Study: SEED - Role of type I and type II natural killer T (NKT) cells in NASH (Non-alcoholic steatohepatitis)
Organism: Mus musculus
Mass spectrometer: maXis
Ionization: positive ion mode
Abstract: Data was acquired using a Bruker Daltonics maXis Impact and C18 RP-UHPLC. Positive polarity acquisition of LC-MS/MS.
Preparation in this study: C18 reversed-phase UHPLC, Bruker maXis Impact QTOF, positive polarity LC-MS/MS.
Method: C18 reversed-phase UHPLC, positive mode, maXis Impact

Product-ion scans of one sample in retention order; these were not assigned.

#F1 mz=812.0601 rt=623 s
87.044 | 100
200.122 | 48
203.128 | 45

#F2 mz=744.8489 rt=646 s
87.044 | 8
117.092 | 7
157.121 | 7
351.226 | 6
389.253 | 9
438.290 | 12
438.789 | 7
447.291 | 10
466.304 | 6
467.307 | 13
496.328 | 15
525.356 | 9
583.897 | 6
621.417 | 8
661.451 | 6
679.470 | 7
737.505 | 9
744.846 | 100

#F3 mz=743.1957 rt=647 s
87.045 | 93
117.090 | 75
186.126 | 49
244.167 | 50
273.181 | 49
351.225 | 49
371.242 | 52
409.267 | 100
438.289 | 86
447.293 | 59
467.305 | 49
496.329 | 61
525.353 | 73
525.853 | 57
563.376 | 56
621.417 | 60
679.470 | 91
737.499 | 55

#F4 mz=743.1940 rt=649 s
117.092 | 46
175.133 | 34
233.174 | 45
342.226 | 41
389.250 | 39
409.273 | 41
409.773 | 34
438.288 | 100
438.790 | 35
447.295 | 55
467.315 | 34
467.821 | 37
496.333 | 48
496.832 | 34
525.354 | 66
563.379 | 45
679.462 | 56
737.503 | 52

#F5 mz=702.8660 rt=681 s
90.978 | 12
158.963 | 19
162.996 | 6
218.909 | 5
226.951 | 100
227.954 | 8
294.934 | 5
362.923 | 14
699.456 | 9

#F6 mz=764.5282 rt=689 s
218.923 | 5
226.950 | 17
313.202 | 5
380.245 | 7
380.752 | 5
389.251 | 5
409.267 | 8
438.288 | 8
447.295 | 5
467.312 | 7
467.810 | 7
496.835 | 6
505.342 | 4
525.357 | 9
563.371 | 6
679.461 | 6
737.512 | 5
764.529 | 100

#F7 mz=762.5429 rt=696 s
101.071 | 28
117.092 | 27
158.965 | 28
186.124 | 24
216.920 | 33
226.951 | 100
380.748 | 33
389.251 | 33
409.268 | 43
438.286 | 25
447.293 | 25
467.311 | 56
467.810 | 24
496.332 | 36
525.349 | 29
563.379 | 24
583.391 | 23
621.417 | 26

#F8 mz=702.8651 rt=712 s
90.977 | 9
158.963 | 28
226.952 | 100
227.952 | 4
294.938 | 11
298.974 | 5
362.924 | 12

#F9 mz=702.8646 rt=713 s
90.978 | 8
158.965 | 39
162.994 | 4
226.952 | 100
227.958 | 5
294.937 | 9
362.920 | 7
430.920 | 6
699.458 | 11
699.971 | 5
